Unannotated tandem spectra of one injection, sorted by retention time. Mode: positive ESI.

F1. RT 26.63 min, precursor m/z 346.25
    '117.995': 171
    '200.053': 341
    '212.976': 22
    '227.101': 29
    '238.831': 23
    '251.108': 26
    '264.185': 999
    '265.185': 119
    '276.020': 26
    '276.945': 22
    '287.252': 24
    '301.107': 48
    '305.164': 21
    '328.123': 30
    '329.128': 33
    '331.212': 28

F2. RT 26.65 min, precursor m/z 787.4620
    '290.286': 69
    '441.702': 47
    '514.864': 65
    '531.887': 125
    '550.114': 57
    '551.129': 144
    '561.403': 999
    '565.596': 65
    '577.179': 269
    '581.332': 40
    '594.145': 79
    '602.212': 49
    '608.413': 46
    '615.480': 88
    '618.818': 148
    '623.685': 74
    '624.239': 108
    '641.424': 55
    '650.941': 322
    '696.310': 121
    '712.838': 116
    '718.654': 176
    '719.477': 105
    '727.281': 281
    '729.361': 48
    '730.454': 49
    '750.941': 39
    '769.249': 158

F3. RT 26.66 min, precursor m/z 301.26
    '95.020': 188
    '104.922': 78
    '123.079': 123
    '137.125': 90
    '159.065': 68
    '166.034': 134
    '173.127': 999
    '175.027': 246
    '177.016': 53
    '185.087': 82
    '189.110': 59
    '199.228': 81
    '203.178': 73
    '213.134': 154
    '217.130': 158
    '231.001': 53
    '232.848': 111
    '241.193': 169
    '245.101': 54
    '255.285': 887
    '256.269': 70
    '258.263': 182
    '259.019': 509
    '260.061': 291
    '265.177': 103
    '273.939': 60
    '283.136': 768
    '284.195': 81

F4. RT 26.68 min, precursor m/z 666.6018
    '264.927': 183
    '297.106': 208
    '353.424': 83
    '379.181': 208
    '417.250': 64
    '418.487': 102
    '448.219': 92
    '453.238': 217
    '463.406': 71
    '489.300': 88
    '506.398': 90
    '507.751': 72
    '517.461': 106
    '531.178': 75
    '546.466': 71
    '547.313': 188
    '565.231': 88
    '584.606': 106
    '605.398': 126
    '606.422': 664
    '607.434': 999
    '619.477': 82
    '621.218': 160
    '621.797': 75
    '629.462': 64
    '631.237': 68
    '648.320': 175
    '649.367': 163

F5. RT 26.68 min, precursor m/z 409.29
    '148.087': 306
    '160.037': 51
    '177.830': 39
    '178.913': 109
    '209.120': 43
    '232.866': 46
    '241.991': 69
    '257.156': 78
    '281.167': 915
    '291.251': 68
    '297.226': 244
    '298.144': 150
    '307.203': 91
    '312.199': 34
    '314.170': 52
    '315.386': 77
    '317.283': 80
    '341.202': 186
    '349.012': 105
    '353.074': 999
    '363.338': 60
    '364.948': 35
    '367.298': 183
    '368.850': 71
    '381.029': 76
    '384.178': 70
    '391.357': 393
    '392.469': 123

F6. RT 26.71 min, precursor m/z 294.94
    '90.918': 21
    '123.077': 40
    '134.897': 136
    '158.877': 149
    '166.211': 21
    '169.959': 25
    '184.895': 22
    '201.029': 85
    '212.179': 100
    '217.061': 47
    '219.095': 22
    '221.141': 33
    '226.260': 21
    '226.866': 999
    '235.226': 31
    '238.274': 32
    '239.067': 68
    '245.191': 68
    '248.969': 63
    '249.953': 48
    '253.744': 27
    '254.270': 57
    '259.112': 66
    '265.986': 52
    '267.205': 26
    '276.230': 82
    '277.103': 143
    '279.178': 45

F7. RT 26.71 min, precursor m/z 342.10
    '117.927': 124
    '145.148': 101
    '147.912': 113
    '189.935': 196
    '211.169': 513
    '231.014': 78
    '232.076': 106
    '235.923': 69
    '237.982': 184
    '242.934': 108
    '243.932': 80
    '255.304': 198
    '259.082': 305
    '260.312': 86
    '265.956': 76
    '281.165': 88
    '285.049': 227
    '296.364': 76
    '299.272': 383
    '300.256': 83
    '305.178': 126
    '313.116': 160
    '314.131': 326
    '314.808': 120
    '323.266': 636
    '324.149': 999
    '326.104': 151
    '327.993': 78

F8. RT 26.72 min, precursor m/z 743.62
    '253.156': 226
    '355.117': 252
    '389.323': 309
    '447.271': 98
    '455.285': 263
    '470.512': 564
    '471.191': 142
    '475.409': 327
    '487.563': 467
    '489.068': 311
    '498.969': 282
    '516.502': 172
    '536.260': 200
    '538.539': 120
    '552.297': 134
    '599.471': 300
    '609.201': 126
    '617.297': 123
    '656.997': 371
    '663.211': 167
    '666.548': 129
    '675.174': 131
    '683.222': 513
    '686.209': 376
    '707.485': 437
    '711.952': 448
    '715.539': 197
    '724.998': 999

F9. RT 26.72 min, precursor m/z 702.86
    '377.150': 193
    '396.835': 237
    '430.745': 731
    '445.108': 432
    '461.324': 263
    '494.203': 241
    '498.813': 923
    '520.320': 175
    '544.661': 409
    '546.062': 701
    '548.481': 232
    '561.161': 377
    '565.082': 221
    '566.490': 999
    '567.320': 233
    '578.400': 560
    '615.398': 292
    '620.668': 379
    '625.294': 410
    '643.466': 462
    '654.814': 192
    '656.835': 356
    '657.387': 191
    '658.715': 199
    '667.352': 203
    '671.230': 439
    '684.775': 554
    '685.584': 583

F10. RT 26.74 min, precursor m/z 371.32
    '110.899': 187
    '128.885': 625
    '146.920': 494
    '182.885': 43
    '220.267': 39
    '234.974': 22
    '240.753': 275
    '241.269': 44
    '247.119': 47
    '253.255': 26
    '259.047': 999
    '271.259': 24
    '272.888': 30
    '289.153': 63
    '290.265': 55
    '313.007': 23
    '313.918': 43
    '315.261': 45
    '324.054': 30
    '327.981': 66
    '329.110': 282
    '330.252': 58
    '339.016': 21
    '343.067': 39
    '350.413': 23
    '353.231': 87
    '354.040': 100
    '356.400': 25

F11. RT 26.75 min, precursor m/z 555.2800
    '237.134': 124
    '297.016': 115
    '315.154': 114
    '316.905': 154
    '329.225': 179
    '377.234': 227
    '388.281': 127
    '389.160': 190
    '413.131': 181
    '438.990': 116
    '446.491': 131
    '447.515': 132
    '449.421': 102
    '466.219': 106
    '472.426': 205
    '475.149': 128
    '477.863': 84
    '481.326': 92
    '485.851': 148
    '487.017': 151
    '495.404': 492
    '497.445': 182
    '518.378': 266
    '519.979': 129
    '527.207': 179
    '536.469': 210
    '537.284': 999
    '537.994': 264

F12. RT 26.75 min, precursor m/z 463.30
    '191.088': 86
    '242.953': 96
    '269.316': 81
    '285.234': 75
    '286.050': 78
    '296.222': 173
    '300.113': 76
    '312.199': 98
    '337.201': 373
    '338.237': 125
    '339.850': 77
    '352.340': 94
    '368.370': 86
    '377.178': 457
    '380.402': 999
    '381.201': 262
    '382.437': 410
    '395.218': 164
    '396.107': 105
    '405.410': 213
    '407.368': 119
    '417.269': 103
    '431.364': 238
    '432.197': 100
    '438.747': 73
    '444.285': 241
    '445.341': 625
    '446.265': 204

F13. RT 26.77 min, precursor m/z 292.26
    '164.155': 20
    '179.055': 46
    '180.037': 30
    '183.886': 40
    '207.055': 25
    '210.104': 30
    '219.129': 999
    '221.983': 24
    '233.166': 21
    '236.225': 25
    '250.157': 71
    '251.188': 49
    '265.191': 41
    '274.063': 31
    '276.288': 42
    '277.240': 25

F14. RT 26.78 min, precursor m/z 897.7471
    '319.226': 228
    '434.464': 29
    '509.362': 46
    '542.206': 61
    '546.199': 334
    '559.926': 160
    '599.786': 59
    '613.739': 100
    '615.392': 282
    '641.567': 999
    '642.529': 119
    '725.411': 64
    '727.722': 163
    '738.371': 27
    '762.090': 227
    '762.900': 283
    '778.433': 260
    '838.499': 396
    '844.516': 122
    '852.137': 47
    '852.862': 95
    '853.535': 41
    '863.252': 59
    '870.471': 120
    '878.923': 551
    '879.995': 240
    '880.750': 21

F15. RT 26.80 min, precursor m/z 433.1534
    '132.060': 56
    '174.022': 51
    '206.994': 67
    '214.259': 54
    '225.088': 54
    '234.198': 57
    '290.756': 58
    '297.093': 70
    '306.305': 107
    '323.174': 78
    '350.144': 86
    '352.355': 96
    '357.370': 57
    '365.021': 95
    '370.320': 98
    '372.795': 85
    '373.375': 87
    '374.228': 78
    '377.401': 93
    '386.361': 92
    '389.238': 53
    '391.200': 214
    '392.381': 69
    '396.779': 223
    '409.092': 226
    '409.746': 80
    '414.258': 999
    '415.366': 998

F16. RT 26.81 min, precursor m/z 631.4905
    '214.811': 174
    '319.169': 999
    '353.326': 82
    '357.055': 161
    '363.066': 78
    '375.226': 534
    '394.279': 150
    '396.101': 69
    '433.318': 64
    '483.808': 83
    '493.399': 156
    '494.244': 74
    '503.563': 138
    '521.551': 112
    '549.328': 78
    '550.266': 277
    '553.886': 89
    '562.992': 88
    '571.592': 553
    '573.345': 173
    '574.550': 140
    '585.225': 71
    '594.694': 120
    '595.323': 115
    '598.807': 92
    '612.660': 149
    '613.270': 373
    '614.218': 95

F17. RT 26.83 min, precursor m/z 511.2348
    '165.029': 102
    '257.283': 109
    '306.760': 97
    '319.086': 87
    '331.887': 96
    '333.203': 316
    '341.126': 180
    '365.029': 285
    '365.910': 261
    '412.958': 125
    '428.328': 267
    '429.222': 999
    '432.802': 132
    '436.453': 168
    '439.960': 89
    '443.088': 110
    '447.310': 107
    '451.223': 94
    '452.510': 104
    '453.444': 182
    '465.291': 177
    '469.373': 169
    '475.375': 141
    '482.554': 111
    '484.144': 111
    '492.269': 466
    '493.395': 546
    '494.231': 84

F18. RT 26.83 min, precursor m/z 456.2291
    '262.222': 22
    '289.017': 112
    '388.473': 27
    '411.073': 999
    '413.215': 40
    '437.253': 49
    '438.184': 38
    '439.315': 54

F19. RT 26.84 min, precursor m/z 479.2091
    '235.072': 152
    '256.955': 123
    '287.263': 107
    '300.228': 111
    '307.066': 128
    '311.255': 229
    '319.301': 128
    '329.080': 162
    '332.125': 120
    '356.977': 114
    '367.171': 332
    '396.220': 816
    '398.095': 169
    '409.200': 178
    '411.074': 999
    '418.458': 148
    '419.432': 270
    '420.212': 218
    '421.327': 176
    '423.163': 155
    '432.072': 151
    '433.277': 128
    '437.043': 107
    '443.261': 260
    '460.172': 190
    '461.201': 475
    '462.079': 388
    '470.295': 274

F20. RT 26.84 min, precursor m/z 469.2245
    '254.024': 277
    '257.181': 196
    '279.165': 149
    '280.169': 139
    '297.232': 117
    '349.191': 262
    '350.747': 116
    '356.062': 194
    '362.732': 203
    '384.049': 141
    '385.025': 138
    '386.242': 185
    '387.402': 347
    '401.272': 323
    '409.179': 222
    '410.907': 249
    '414.332': 146
    '424.282': 187
    '425.246': 164
    '426.357': 164
    '433.176': 228
    '438.429': 145
    '443.259': 166
    '448.412': 142
    '449.343': 154
    '450.274': 449
    '451.271': 999
    '452.276': 184

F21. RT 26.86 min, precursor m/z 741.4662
    '221.171': 272
    '230.032': 212
    '345.340': 197
    '371.327': 180
    '430.286': 374
    '430.969': 317
    '455.312': 668
    '467.121': 202
    '479.146': 370
    '491.572': 220
    '536.738': 688
    '563.524': 464
    '603.249': 325
    '610.580': 182
    '622.883': 333
    '659.168': 647
    '662.615': 202
    '673.485': 533
    '681.195': 999
    '683.185': 270
    '694.632': 503
    '697.359': 425
    '698.495': 440
    '714.278': 235
    '714.782': 281
    '721.487': 366
    '722.680': 679
    '723.364': 241

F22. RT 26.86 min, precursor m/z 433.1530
    '168.213': 127
    '217.140': 223
    '237.293': 309
    '257.228': 117
    '266.137': 193
    '267.080': 603
    '285.159': 138
    '298.118': 182
    '313.227': 262
    '348.385': 119
    '351.279': 179
    '352.279': 282
    '353.267': 131
    '366.323': 151
    '371.015': 238
    '372.432': 120
    '373.370': 386
    '374.426': 218
    '375.345': 318
    '377.390': 211
    '391.238': 332
    '392.956': 435
    '397.850': 155
    '399.034': 165
    '409.801': 270
    '415.211': 999
    '416.011': 607
    '417.424': 149

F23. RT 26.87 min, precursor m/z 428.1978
    '301.161': 29
    '317.272': 38
    '385.161': 26
    '387.336': 28
    '402.012': 21
    '410.094': 56
    '411.028': 119
    '412.109': 999

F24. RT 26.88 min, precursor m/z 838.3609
    '237.168': 52
    '395.955': 34
    '428.121': 42
    '436.099': 59
    '495.552': 27
    '499.071': 33
    '546.328': 74
    '548.334': 32
    '551.479': 54
    '566.630': 153
    '583.295': 122
    '647.885': 70
    '660.275': 25
    '702.554': 173
    '714.314': 52
    '717.167': 38
    '748.581': 52
    '755.259': 100
    '756.581': 66
    '758.537': 42
    '762.003': 26
    '762.653': 33
    '770.477': 44
    '777.493': 999
    '778.539': 307
    '801.670': 43
    '820.447': 181
    '821.281': 30

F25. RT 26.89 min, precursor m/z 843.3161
    '253.008': 57
    '433.212': 999
    '434.174': 783
    '457.376': 29
    '491.099': 37
    '531.473': 43
    '547.170': 143
    '561.473': 40
    '587.453': 33
    '589.163': 65
    '608.138': 65
    '613.490': 47
    '655.580': 38
    '696.486': 56
    '707.664': 74
    '737.426': 33
    '738.991': 36
    '744.457': 27
    '756.375': 35
    '767.699': 29
    '781.916': 46
    '797.395': 45
    '800.454': 65
    '801.477': 49
    '802.178': 70
    '817.766': 71
    '825.076': 121
    '843.315': 225

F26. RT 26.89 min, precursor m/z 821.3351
    '326.896': 237
    '368.677': 30
    '369.257': 247
    '411.152': 999
    '533.390': 35
    '535.627': 81
    '584.956': 66
    '621.263': 31
    '679.371': 33
    '684.648': 73
    '685.243': 35
    '689.994': 21
    '693.395': 34
    '701.258': 41
    '701.788': 29
    '752.902': 24
    '760.385': 112
    '761.533': 315
    '763.455': 55
    '764.576': 32
    '785.753': 25
    '803.391': 78
    '811.156': 74

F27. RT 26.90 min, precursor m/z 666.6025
    '313.243': 82
    '327.277': 46
    '405.215': 93
    '411.156': 70
    '412.035': 146
    '431.098': 112
    '432.877': 56
    '441.132': 74
    '449.202': 55
    '478.785': 115
    '496.993': 106
    '507.208': 45
    '510.285': 45
    '530.716': 66
    '547.185': 131
    '548.331': 70
    '560.153': 46
    '579.215': 79
    '586.198': 58
    '599.254': 137
    '607.301': 999
    '608.274': 259
    '609.473': 67
    '611.345': 63
    '617.681': 140
    '631.204': 385
    '632.364': 110
    '649.119': 595

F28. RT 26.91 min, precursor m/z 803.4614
    '326.979': 205
    '393.384': 784
    '412.002': 291
    '423.269': 234
    '429.135': 129
    '433.147': 509
    '435.362': 126
    '485.059': 179
    '486.023': 87
    '536.366': 233
    '575.532': 112
    '581.226': 195
    '606.309': 718
    '614.744': 203
    '627.192': 99
    '649.484': 347
    '666.930': 248
    '703.253': 139
    '716.701': 73
    '719.135': 120
    '721.003': 219
    '743.288': 999
    '756.032': 268
    '759.270': 363
    '761.552': 345
    '767.252': 321
    '784.772': 81
    '785.495': 729

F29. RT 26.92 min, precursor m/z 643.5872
    '225.127': 334
    '227.195': 163
    '299.248': 160
    '330.113': 127
    '357.287': 228
    '379.679': 165
    '390.983': 308
    '408.112': 405
    '422.391': 271
    '423.288': 128
    '465.166': 157
    '472.289': 313
    '507.854': 220
    '512.401': 233
    '575.707': 205
    '577.231': 221
    '598.433': 209
    '601.456': 294
    '602.734': 247
    '606.769': 237
    '607.885': 999
    '608.994': 251
    '613.300': 207
    '616.242': 191
    '616.831': 151
    '626.048': 574
    '626.688': 335
    '628.559': 242

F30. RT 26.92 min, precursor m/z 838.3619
    '293.165': 54
    '337.005': 94
    '395.379': 44
    '431.113': 40
    '459.453': 42
    '509.451': 89
    '514.205': 52
    '529.165': 33
    '540.239': 61
    '544.517': 65
    '566.711': 360
    '583.995': 51
    '610.497': 46
    '611.846': 80
    '634.791': 130
    '650.294': 32
    '678.164': 71
    '696.451': 126
    '702.604': 952
    '717.195': 42
    '719.385': 95
    '738.828': 47
    '756.564': 111
    '770.500': 418
    '777.167': 50
    '778.177': 305
    '779.476': 999
    '821.065': 160

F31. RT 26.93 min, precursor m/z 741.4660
    '331.320': 437
    '357.889': 304
    '411.271': 313
    '429.245': 403
    '445.059': 257
    '470.452': 251
    '489.401': 600
    '556.160': 305
    '584.672': 187
    '603.904': 233
    '606.113': 171
    '606.758': 215
    '614.694': 410
    '626.284': 657
    '637.034': 166
    '640.378': 563
    '656.365': 185
    '668.540': 157
    '673.948': 225
    '674.827': 348
    '679.493': 529
    '682.249': 521
    '682.786': 244
    '689.198': 195
    '696.767': 607
    '706.531': 455
    '723.696': 214
    '724.514': 999

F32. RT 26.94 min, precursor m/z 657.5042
    '237.229': 59
    '258.780': 67
    '309.136': 75
    '319.202': 999
    '339.250': 82
    '375.193': 628
    '377.672': 106
    '453.696': 66
    '459.500': 79
    '469.433': 84
    '488.691': 143
    '490.352': 100
    '530.725': 94
    '550.998': 133
    '576.074': 133
    '582.731': 154
    '586.418': 91
    '588.778': 90
    '593.428': 61
    '597.319': 703
    '598.648': 98
    '599.241': 147
    '611.102': 63
    '621.366': 107
    '625.242': 64
    '629.395': 79
    '638.489': 109
    '639.613': 611

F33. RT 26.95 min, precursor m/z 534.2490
    '327.108': 203
    '340.221': 120
    '364.988': 128
    '408.425': 154
    '409.457': 277
    '411.228': 482
    '422.503': 173
    '424.442': 183
    '433.334': 133
    '434.356': 217
    '436.183': 110
    '443.315': 204
    '451.402': 207
    '452.243': 378
    '452.751': 216
    '473.316': 93
    '476.333': 244
    '477.094': 255
    '488.351': 186
    '490.413': 212
    '491.465': 235
    '492.231': 110
    '501.370': 202
    '505.465': 120
    '506.379': 182
    '515.414': 999
    '516.330': 338
    '517.033': 774

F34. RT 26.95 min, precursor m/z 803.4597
    '254.022': 464
    '283.073': 382
    '293.219': 455
    '329.116': 459
    '391.450': 390
    '394.216': 649
    '401.122': 237
    '422.323': 244
    '467.853': 800
    '484.170': 211
    '505.333': 417
    '516.458': 207
    '518.193': 534
    '546.277': 250
    '547.311': 970
    '599.653': 525
    '666.761': 291
    '667.715': 556
    '676.260': 273
    '736.099': 401
    '742.497': 999
    '744.178': 394
    '745.424': 437
    '762.825': 249
    '769.405': 319
    '776.744': 221
    '785.573': 243
    '786.412': 219

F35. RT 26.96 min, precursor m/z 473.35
    '134.902': 77
    '273.118': 24
    '294.229': 30
    '295.247': 204
    '383.157': 22
    '392.192': 79
    '402.491': 28
    '413.277': 834
    '414.077': 26
    '416.126': 22
    '429.384': 27
    '431.196': 999
    '432.010': 36
    '439.033': 20
    '454.465': 26
    '455.388': 155
    '456.238': 61
    '463.996': 21

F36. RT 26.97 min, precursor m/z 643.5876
    '291.164': 88
    '331.340': 144
    '376.302': 145
    '385.461': 83
    '403.006': 116
    '441.127': 220
    '450.748': 127
    '465.224': 223
    '479.205': 87
    '482.426': 89
    '494.811': 174
    '506.707': 595
    '523.626': 174
    '534.645': 138
    '546.986': 214
    '561.262': 152
    '575.190': 606
    '582.787': 99
    '583.355': 506
    '599.041': 161
    '599.663': 119
    '607.568': 146
    '608.306': 153
    '611.431': 92
    '613.143': 220
    '615.191': 119
    '616.184': 84
    '625.281': 999

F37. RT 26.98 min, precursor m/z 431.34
    '158.993': 22
    '211.165': 23
    '226.968': 90
    '264.100': 20
    '265.087': 31
    '291.978': 23
    '295.099': 137
    '311.302': 30
    '312.105': 22
    '314.708': 49
    '362.750': 545
    '371.298': 66
    '377.108': 31
    '385.341': 40
    '389.253': 22
    '397.237': 21
    '400.142': 25
    '413.254': 999
    '413.870': 38
    '414.383': 38
    '429.506': 33

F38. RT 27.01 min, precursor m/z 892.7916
    '371.094': 784
    '492.220': 494
    '540.116': 335
    '576.100': 360
    '600.948': 271
    '601.464': 999
    '658.119': 103
    '684.585': 325
    '698.175': 425
    '704.452': 324
    '769.321': 315
    '772.344': 828
    '786.528': 192
    '830.704': 243
    '839.674': 776
    '848.637': 169
    '851.241': 425

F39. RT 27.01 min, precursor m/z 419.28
    '149.988': 59
    '171.166': 177
    '187.156': 110
    '251.979': 48
    '258.036': 78
    '263.255': 59
    '278.234': 63
    '293.096': 999
    '294.206': 116
    '301.302': 70
    '323.232': 72
    '333.123': 104
    '335.414': 58
    '338.081': 54
    '347.047': 57
    '350.892': 67
    '360.392': 87
    '361.124': 70
    '363.125': 83
    '375.160': 108
    '381.089': 63
    '382.211': 63
    '383.124': 131
    '384.062': 109
    '392.329': 114
    '401.079': 251
    '402.364': 120
    '405.173': 45

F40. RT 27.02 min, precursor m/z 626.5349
    '253.196': 165
    '315.141': 244
    '333.150': 135
    '366.390': 155
    '373.097': 543
    '374.209': 466
    '385.349': 137
    '388.986': 200
    '391.732': 239
    '414.388': 183
    '414.974': 120
    '453.964': 184
    '475.435': 199
    '482.248': 140
    '484.959': 143
    '490.749': 171
    '523.218': 745
    '546.175': 544
    '551.397': 287
    '557.763': 228
    '558.465': 138
    '558.985': 359
    '566.316': 477
    '567.247': 118
    '589.987': 167
    '596.344': 170
    '608.141': 472
    '609.043': 999

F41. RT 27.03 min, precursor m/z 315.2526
    '185.083': 193
    '241.043': 999
    '258.959': 147

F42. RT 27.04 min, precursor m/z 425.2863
    '147.079': 114
    '194.190': 131
    '247.267': 125
    '256.208': 138
    '271.233': 128
    '281.227': 386
    '282.230': 109
    '289.318': 158
    '299.055': 256
    '307.070': 112
    '319.199': 461
    '325.202': 125
    '331.342': 207
    '344.101': 177
    '349.208': 130
    '353.284': 158
    '357.040': 999
    '362.407': 124
    '365.276': 209
    '379.272': 626
    '382.368': 184
    '384.374': 168
    '388.964': 114
    '389.468': 166
    '397.032': 118
    '407.230': 908
    '408.313': 192
    '409.359': 142

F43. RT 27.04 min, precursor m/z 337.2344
    '110.987': 157
    '149.078': 288
    '161.066': 147
    '177.211': 342
    '212.151': 257
    '219.102': 155
    '220.247': 131
    '225.071': 140
    '239.073': 402
    '240.197': 214
    '249.155': 144
    '252.273': 266
    '260.930': 157
    '266.057': 251
    '276.855': 500
    '278.318': 368
    '279.308': 143
    '281.120': 999
    '286.187': 203
    '291.228': 182
    '294.337': 421
    '295.358': 421
    '318.139': 257
    '319.252': 833
    '321.277': 155
    '322.390': 714
    '323.006': 183
    '328.756': 244

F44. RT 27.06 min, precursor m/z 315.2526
    '184.987': 122
    '186.029': 121
    '241.109': 317
    '242.064': 999
    '259.039': 32
    '259.977': 140

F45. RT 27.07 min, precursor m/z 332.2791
    '118.100': 50
    '160.163': 21
    '166.972': 120
    '183.839': 24
    '200.089': 166
    '226.060': 34
    '236.193': 44
    '250.301': 548
    '253.195': 45
    '257.056': 47
    '264.058': 25
    '273.911': 23
    '274.812': 49
    '276.096': 21
    '289.075': 23
    '290.323': 44
    '291.925': 37
    '296.315': 23
    '299.307': 30
    '305.263': 49
    '313.107': 55
    '314.322': 572
    '315.144': 999

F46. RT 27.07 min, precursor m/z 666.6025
    '305.184': 184
    '381.079': 58
    '401.400': 101
    '411.355': 139
    '438.240': 77
    '443.406': 76
    '453.249': 219
    '487.275': 114
    '495.283': 139
    '517.346': 119
    '546.331': 90
    '547.420': 191
    '549.920': 84
    '550.895': 77
    '551.991': 82
    '567.260': 58
    '572.724': 58
    '576.571': 137
    '597.971': 224
    '605.407': 111
    '606.261': 779
    '607.484': 999
    '608.701': 140
    '611.057': 73
    '625.551': 143
    '632.424': 52
    '639.315': 89
    '648.378': 655

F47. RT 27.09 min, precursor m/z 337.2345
    '177.218': 67
    '212.213': 22
    '213.212': 22
    '224.111': 26
    '256.262': 999
    '278.091': 20
    '279.192': 29
    '280.147': 21
    '281.348': 22
    '282.139': 44
    '296.183': 83
    '303.182': 29
    '313.899': 25
    '321.105': 76
    '323.294': 41
    '324.126': 30

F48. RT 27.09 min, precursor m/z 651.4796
    '267.891': 101
    '279.250': 68
    '291.002': 68
    '337.256': 911
    '353.003': 64
    '371.398': 75
    '372.312': 90
    '379.011': 93
    '401.315': 132
    '446.332': 110
    '454.129': 140
    '482.232': 123
    '482.964': 83
    '501.318': 114
    '514.804': 506
    '534.568': 128
    '569.538': 156
    '582.536': 293
    '583.180': 153
    '583.907': 68
    '591.285': 999
    '597.167': 83
    '606.073': 122
    '610.176': 105
    '615.137': 107
    '621.105': 171
    '622.937': 127
    '632.965': 295

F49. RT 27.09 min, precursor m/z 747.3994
    '271.175': 112
    '299.094': 94
    '312.341': 84
    '337.123': 999
    '356.207': 63
    '357.021': 92
    '401.699': 71
    '423.449': 161
    '427.508': 81
    '450.240': 123
    '464.664': 104
    '492.954': 74
    '513.324': 75
    '550.591': 79
    '556.103': 116
    '585.390': 108
    '610.907': 71
    '653.580': 177
    '661.484': 76
    '662.909': 116
    '667.583': 131
    '679.200': 395
    '681.731': 76
    '686.524': 216
    '687.210': 284
    '689.119': 271
    '700.683': 79
    '717.529': 73

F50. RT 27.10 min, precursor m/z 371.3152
    '128.911': 484
    '146.932': 547
    '175.195': 21
    '177.192': 24
    '197.171': 23
    '209.180': 20
    '220.046': 41
    '234.848': 30
    '240.841': 438
    '245.122': 37
    '253.006': 71
    '258.934': 999
    '265.167': 25
    '290.191': 39
    '302.964': 46
    '327.360': 38
    '328.183': 42
    '329.009': 130
    '330.216': 26
    '343.054': 70
    '353.231': 99
    '354.247': 107

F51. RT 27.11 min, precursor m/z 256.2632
    '81.077': 51
    '83.004': 72
    '85.073': 67
    '86.030': 45
    '87.956': 999
    '92.870': 57
    '95.053': 61
    '97.030': 102
    '101.950': 939
    '107.099': 31
    '111.016': 47
    '115.979': 355
    '121.025': 61
    '130.004': 215
    '135.021': 39
    '144.057': 160
    '158.112': 201
    '167.074': 33
    '174.111': 30
    '186.220': 233
    '193.847': 50
    '198.869': 64
    '200.143': 125
    '214.050': 148
    '215.062': 35
    '219.245': 64
    '228.202': 86
    '238.290': 59

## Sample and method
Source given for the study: sea water
Instrument: TSQ Vantage (Thermo Scientific)
Sample: setting: coastal bay, surface water; method: reverse phase LC, TSQ Vantage SRM, ESI; material: surface seawater
Data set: MetaboLights MTBLS293 - GNPS Metabolites from surface seawater collected in Narragansett Bay
Keywords: sea water
Repository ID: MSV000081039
